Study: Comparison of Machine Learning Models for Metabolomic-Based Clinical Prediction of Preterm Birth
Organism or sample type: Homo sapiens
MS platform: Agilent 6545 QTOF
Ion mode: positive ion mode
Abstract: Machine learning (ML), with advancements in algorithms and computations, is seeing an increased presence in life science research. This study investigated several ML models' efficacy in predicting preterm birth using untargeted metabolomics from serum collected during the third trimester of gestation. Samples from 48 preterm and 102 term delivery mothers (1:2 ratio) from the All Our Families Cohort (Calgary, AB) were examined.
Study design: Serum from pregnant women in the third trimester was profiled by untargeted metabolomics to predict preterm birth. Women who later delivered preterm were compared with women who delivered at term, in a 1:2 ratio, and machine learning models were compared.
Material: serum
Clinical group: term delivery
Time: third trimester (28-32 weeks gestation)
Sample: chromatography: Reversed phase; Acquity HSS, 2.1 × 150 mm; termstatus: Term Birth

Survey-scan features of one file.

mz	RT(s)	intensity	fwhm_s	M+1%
233.189	693	1.2e3	4	-
341.265	694	9.4e2	6	-
512.502	695	3.2e3	5	30
429.316	695	1.0e3	6	-
663.463	696	1.4e3	12	35
385.291	696	8.4e2	6	-
614.481	697	8.9e2	13	43
531.384	697	2.4e3	14	29
575.411	697	1.9e3	13	31
619.437	698	1.5e3	14	34
399.270	698	8.8e2	4	-
511.333	699	1.2e3	11	22
570.455	700	1.1e3	14	-
228.232	701	2.0e3	4	-
311.218	702	9.8e2	4	-
493.275	704	6.5e3	3	23
526.429	704	1.2e3	14	-
473.343	704	9.9e2	4	-
487.358	704	1.8e3	14	-
429.317	705	1.3e3	4	-
489.320	706	8.4e2	11	-
297.239	706	2.7e3	4	22
315.228	706	2.2e3	4	22
341.265	706	1.9e3	4	21
385.291	707	1.4e3	4	-
332.278	707	1.0e3	6	-
199.169	707	2.5e3	4	-
111.116	708	2.0e3	3	-
549.338	708	3.2e3	4	29
313.233	711	1.3e3	4	-
103.955	712	4.2e3	110	-
449.228	715	1.2e3	3	23
472.304	715	8.7e2	3	-
466.533	715	2.9e3	7	28
335.150	716	1.4e3	4	25
496.361	716	7.9e2	3	-
473.286	717	3.0e3	4	24
355.280	720	2.0e3	8	24
311.254	720	3.3e3	8	20
540.533	721	4.2e3	6	30
327.228	722	9.4e2	7	-
421.254	722	9.0e2	6	-
460.361	722	3.1e3	4	26
489.353	722	2.5e3	3	25
509.379	722	1.8e3	3	28
397.293	723	8.0e2	3	-
475.301	723	4.8e3	3	25
226.950	723	2.5e3	4	-
432.330	723	2.2e3	3	32
415.304	723	1.7e3	3	-
527.255	723	1.4e3	3	26
497.283	723	1.2e3	3	31
326.161	723	1.1e3	5	-
531.365	723	9.5e2	2	-
487.338	723	8.7e2	4	46
491.368	723	8.3e2	4	-
421.109	723	7.9e2	3	-
90.976	723	1.4e3	3	-
470.346	723	8.8e2	3	-
461.322	724	9.3e2	4	-
795.484	724	8.9e2	4	-
537.338	724	1.4e3	3	28
533.379	724	9.8e2	5	33
575.411	724	9.2e2	7	38
485.111	724	5.1e3	3	41
463.129	724	9.5e2	3	36
140.068	725	1.5e3	7	-
502.336	725	1.0e3	4	35
531.378	725	1.3e3	5	33
508.186	725	8.3e2	3	-
526.429	725	7.8e2	6	-
122.096	726	1.1e3	169	-
530.367	726	2.0e3	3	-
487.358	727	1.1e3	6	33
443.332	728	1.3e3	6	30
399.306	729	9.0e2	8	-
118.122	730	1.6e3	152	-
124.087	730	2.4e3	119	-
329.246	733	2.7e3	3	17
123.091	733	2.5e3	254	-
373.210	733	2.3e3	5	21
563.353	735	2.8e3	4	33
311.149	736	2.1e3	4	16
352.177	736	5.0e3	4	19
111.020	738	7.8e2	27	-
520.579	738	1.1e3	9	-
115.964	739	1.5e3	21	-
490.351	739	2.7e3	4	25
91.504	740	4.0e3	141	-
508.579	740	1.0e3	11	-
809.500	741	2.0e3	3	32
467.275	741	1.2e3	5	29
451.301	742	9.8e2	3	-
305.246	742	3.1e3	4	21
349.210	742	2.0e3	4	27
417.197	742	8.9e2	3	-
365.160	743	9.6e2	4	-
429.153	743	1.7e3	5	25
535.395	743	1.4e3	5	36
381.203	745	1.9e3	5	25
568.564	745	1.2e3	8	49
114.956	746	1.3e3	16	-
141.983	746	9.2e2	13	-
140.995	746	2.1e3	14	-
101.964	746	1.2e3	6	-
357.238	746	1.2e3	4	29
521.307	746	9.9e2	4	32
142.991	747	1.0e3	6	-
99.968	747	3.2e3	7	-
145.954	747	2.6e3	15	-
100.956	747	2.3e3	16	-
139.987	747	2.3e3	16	-
243.883	747	1.5e3	6	-
126.967	748	1.2e3	6	-
85.941	748	1.2e3	17	-
548.393	748	1.5e3	3	39
525.317	749	5.2e3	3	26
451.301	749	1.3e3	4	29
405.153	749	1.9e3	7	23
463.338	749	3.3e3	5	25
398.263	749	8.3e2	3	-
513.353	750	2.2e3	3	30
557.377	750	2.2e3	3	32
485.320	750	1.6e3	3	33
90.976	750	1.5e3	4	-
343.221	750	1.1e3	3	-
511.335	750	1.0e3	4	46
341.159	750	9.8e2	7	-
535.395	750	5.0e3	3	29
489.353	750	2.4e3	6	32
140.068	750	2.4e3	6	-
437.192	750	1.9e3	8	21
561.410	750	1.8e3	6	-
559.394	750	1.7e3	4	34
515.368	750	1.0e3	5	37
281.247	750	1.0e3	4	-
533.378	750	9.0e2	4	-
461.322	750	8.0e2	4	43
509.319	751	8.9e2	4	36
487.338	751	2.3e3	6	28
531.362	751	1.6e3	3	34
509.380	751	5.7e3	3	24
381.203	753	2.2e3	4	22
577.369	753	8.8e2	6	42
548.611	754	9.1e2	11	-
101.964	756	1.1e3	13	-
143.959	757	6.0e3	16	4
284.910	757	1.1e3	24	-
142.991	758	8.7e2	18	-
186.980	758	3.6e3	21	-
536.611	759	9.9e2	10	-
243.884	759	1.7e3	11	-
502.351	764	1.1e3	4	31
487.338	764	9.5e2	3	-
479.275	764	9.1e2	3	34
363.181	765	4.6e3	3	17
296.293	765	9.4e2	5	-
574.408	766	8.4e2	3	-
460.267	767	1.3e3	24	-
535.322	767	2.0e3	3	26
558.397	767	1.1e3	3	54
552.633	770	1.1e3	14	-
502.387	771	1.6e3	3	28
469.387	774	2.5e3	4	31
514.445	775	1.3e3	3	29
521.418	775	1.9e3	6	37
582.205	777	1.2e3	2	51
559.129	777	1.5e3	2	47
584.486	777	1.2e3	2	31
554.174	777	9.1e2	2	-
513.351	778	4.2e3	4	39
605.376	778	1.6e3	3	38
542.385	778	1.3e3	5	-
559.394	779	2.2e3	3	31
541.384	779	2.1e3	5	-
613.367	779	2.1e3	5	29
535.333	779	1.0e3	6	30
613.441	779	8.1e2	6	-
537.410	779	4.0e3	3	26
519.306	779	2.5e3	3	30
543.398	779	1.5e3	5	31
535.395	779	8.1e2	6	-
607.390	779	3.9e3	3	26
515.368	779	2.9e3	4	29
489.353	779	2.9e3	4	30
140.068	779	2.1e3	7	-
158.963	780	2.9e3	7	-
493.324	780	1.6e3	4	26
511.335	780	1.3e3	4	31
107.966	780	1.2e3	99	-
537.350	780	1.1e3	4	38
539.366	780	1.1e3	5	34
90.976	780	2.9e3	5	-
517.383	780	8.7e2	6	33
226.951	781	6.3e3	6	-
397.215	782	1.9e3	9	24
294.937	782	8.6e2	111	-
395.219	783	6.1e3	8	-
396.222	784	9.4e2	9	-
406.328	784	3.8e3	8	21
